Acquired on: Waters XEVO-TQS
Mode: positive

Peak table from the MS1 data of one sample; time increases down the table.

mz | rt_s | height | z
174.095 | 6 | 2.0e6 | -
112.872 | 7 | 2.2e6 | -
129.971 | 8 | 2.9e6 | -
171.277 | 9 | 2.6e6 | -
104.162 | 9 | 2.6e6 | -
143.932 | 10 | 2.9e6 | -
279.434 | 10 | 2.6e6 | -
99.743 | 10 | 2.1e6 | -
142.459 | 11 | 3.1e6 | -
157.381 | 11 | 2.7e6 | -
96.797 | 12 | 3.4e6 | -
125.873 | 12 | 2.6e6 | -
143.292 | 12 | 2.5e6 | -
166.282 | 12 | 2.4e6 | -
198.622 | 12 | 2.2e6 | -
179.154 | 12 | 1.9e6 | -
138.937 | 13 | 2.9e6 | -
165.514 | 14 | 3.0e6 | -
133.814 | 14 | 2.7e6 | -
55.937 | 14 | 2.5e6 | -
100.192 | 14 | 1.8e6 | -
132.149 | 15 | 2.8e6 | -
125.809 | 15 | 2.5e6 | -
155.716 | 15 | 2.5e6 | -
129.779 | 15 | 2.4e6 | -
99.999 | 15 | 2.4e6 | -
130.163 | 15 | 2.2e6 | -
129.651 | 15 | 2.2e6 | -
139.001 | 16 | 2.3e6 | -
218.729 | 16 | 2.0e6 | -
133.878 | 16 | 1.8e6 | -
279.370 | 17 | 3.3e6 | -
181.459 | 17 | 3.1e6 | -
166.154 | 17 | 3.0e6 | -
132.021 | 17 | 2.7e6 | -
87.703 | 17 | 2.5e6 | -
114.986 | 17 | 2.4e6 | -
167.243 | 18 | 2.3e6 | -
102.241 | 18 | 2.3e6 | -
128.434 | 18 | 2.2e6 | -
84.629 | 19 | 2.9e6 | -
170.829 | 19 | 2.6e6 | -
132.853 | 19 | 2.1e6 | -
198.686 | 20 | 3.2e6 | -
130.227 | 20 | 2.6e6 | -
142.523 | 20 | 2.2e6 | -
100.128 | 21 | 3.0e6 | -
182.804 | 21 | 2.8e6 | -
124.336 | 21 | 2.3e6 | -
166.218 | 21 | 2.1e6 | -
99.359 | 22 | 3.5e6 | -
166.859 | 22 | 3.4e6 | -
199.326 | 22 | 2.8e6 | -
113.064 | 22 | 2.2e6 | -
143.420 | 22 | 2.2e6 | -
126.257 | 23 | 2.8e6 | -
161.863 | 23 | 2.4e6 | -
129.843 | 24 | 3.2e6 | -
183.188 | 24 | 2.6e6 | -
130.292 | 24 | 2.6e6 | -
55.809 | 24 | 2.4e6 | -
218.985 | 25 | 2.3e6 | -
183.060 | 25 | 2.2e6 | -
140.666 | 26 | 3.0e6 | -
61.317 | 26 | 2.6e6 | -
112.808 | 26 | 2.4e6 | -
160.198 | 26 | 2.3e6 | -
99.807 | 26 | 2.3e6 | -
70.027 | 26 | 2.1e6 | -
132.981 | 26 | 2.0e6 | -
166.282 | 26 | 1.8e6 | -
97.182 | 27 | 2.8e6 | -
184.981 | 27 | 2.5e6 | -
133.878 | 27 | 2.3e6 | -
171.085 | 27 | 2.2e6 | -
121.070 | 27 | 2.2e6 | -
60.484 | 27 | 1.8e6 | -
156.740 | 28 | 3.4e6 | -
99.743 | 28 | 2.7e6 | -
88.151 | 28 | 2.4e6 | -
134.134 | 28 | 2.3e6 | -
138.873 | 28 | 1.8e6 | -
73.485 | 29 | 3.0e6 | -
60.548 | 29 | 3.0e6 | -
97.246 | 29 | 2.3e6 | -
179.090 | 29 | 2.2e6 | -
113.256 | 30 | 3.1e6 | -
140.538 | 30 | 3.0e6 | -
165.450 | 30 | 3.0e6 | -
97.053 | 30 | 2.5e6 | -
166.218 | 30 | 2.5e6 | -
116.394 | 30 | 2.5e6 | -
129.971 | 30 | 2.3e6 | -
100.256 | 30 | 2.2e6 | -
145.469 | 30 | 2.1e6 | -
82.772 | 30 | 2.0e6 | -
88.215 | 31 | 2.7e6 | -
166.859 | 31 | 2.6e6 | -
165.642 | 31 | 2.4e6 | -
55.937 | 32 | 3.1e6 | -
132.021 | 32 | 2.4e6 | -
218.857 | 32 | 2.1e6 | -
125.873 | 33 | 4.2e6 | -
150.464 | 33 | 2.6e6 | -
113.192 | 33 | 2.5e6 | -
100.960 | 33 | 2.4e6 | -
149.312 | 33 | 2.4e6 | -
167.051 | 33 | 2.1e6 | -
123.567 | 34 | 3.4e6 | -
182.996 | 34 | 2.4e6 | -
102.241 | 34 | 2.3e6 | -
165.962 | 34 | 2.1e6 | -
183.060 | 34 | 2.1e6 | -
87.831 | 35 | 3.7e6 | -
85.269 | 35 | 3.2e6 | -
88.023 | 35 | 3.1e6 | -
84.757 | 35 | 2.7e6 | -
139.193 | 35 | 2.7e6 | -
113.064 | 35 | 2.4e6 | -
178.962 | 35 | 2.3e6 | -
104.162 | 35 | 2.3e6 | -
171.149 | 35 | 2.2e6 | -
123.503 | 36 | 2.6e6 | -
142.459 | 36 | 2.4e6 | -
132.213 | 36 | 2.3e6 | -
185.046 | 36 | 1.6e6 | -
144.060 | 37 | 3.1e6 | -
126.065 | 37 | 2.8e6 | -
138.745 | 37 | 2.2e6 | -
110.503 | 37 | 1.8e6 | -
160.519 | 38 | 3.1e6 | -
182.868 | 38 | 3.0e6 | -
130.035 | 38 | 3.0e6 | -
87.895 | 38 | 2.9e6 | -
144.509 | 38 | 1.8e6 | -
84.565 | 39 | 2.8e6 | -
170.957 | 39 | 2.6e6 | -
166.923 | 39 | 2.6e6 | -
100.128 | 39 | 2.4e6 | -
279.434 | 40 | 3.4e6 | -
218.729 | 40 | 2.7e6 | -
115.562 | 40 | 2.4e6 | -
131.893 | 40 | 2.4e6 | -
129.843 | 40 | 2.4e6 | -
166.987 | 40 | 2.3e6 | -
200.415 | 41 | 2.6e6 | -
55.809 | 41 | 2.4e6 | -
125.809 | 41 | 2.4e6 | -
139.321 | 41 | 2.3e6 | -
132.085 | 41 | 2.2e6 | -
125.745 | 41 | 2.1e6 | -
131.764 | 42 | 2.5e6 | -
97.502 | 42 | 2.5e6 | -
184.917 | 42 | 2.3e6 | -
86.486 | 42 | 2.1e6 | -
134.006 | 43 | 2.5e6 | -
129.651 | 43 | 2.3e6 | -
131.957 | 43 | 2.3e6 | -
184.533 | 43 | 2.0e6 | -
157.189 | 44 | 3.1e6 | -
99.999 | 44 | 3.0e6 | -
218.793 | 44 | 2.5e6 | -
184.405 | 45 | 4.8e6 | -
179.154 | 45 | 3.4e6 | -
74.766 | 45 | 3.0e6 | -
97.053 | 45 | 2.7e6 | -
131.829 | 45 | 2.3e6 | -
166.154 | 45 | 1.8e6 | -
142.587 | 46 | 2.7e6 | -
160.070 | 47 | 2.3e6 | -
126.193 | 47 | 2.1e6 | -
141.435 | 48 | 3.2e6 | -
97.566 | 48 | 3.2e6 | -
218.921 | 48 | 2.7e6 | -
133.045 | 48 | 2.5e6 | -
147.070 | 48 | 2.3e6 | -
55.681 | 48 | 2.2e6 | -
129.779 | 48 | 2.1e6 | -
133.814 | 48 | 2.0e6 | -
166.730 | 48 | 2.0e6 | -
156.868 | 49 | 2.9e6 | -
138.617 | 49 | 2.7e6 | -
171.277 | 49 | 2.5e6 | -
165.898 | 49 | 2.5e6 | -
198.686 | 49 | 2.4e6 | -
129.907 | 49 | 2.2e6 | -
112.744 | 49 | 2.2e6 | -
88.023 | 50 | 3.4e6 | -
218.665 | 50 | 2.5e6 | -
131.700 | 50 | 2.5e6 | -
161.543 | 50 | 1.7e6 | -
199.262 | 51 | 3.7e6 | -
124.336 | 51 | 3.0e6 | -
88.151 | 51 | 2.9e6 | -
99.871 | 51 | 2.8e6 | -
199.326 | 51 | 2.8e6 | -
116.330 | 51 | 2.7e6 | -
177.489 | 51 | 2.7e6 | -
87.703 | 51 | 2.5e6 | -
156.612 | 51 | 2.4e6 | -
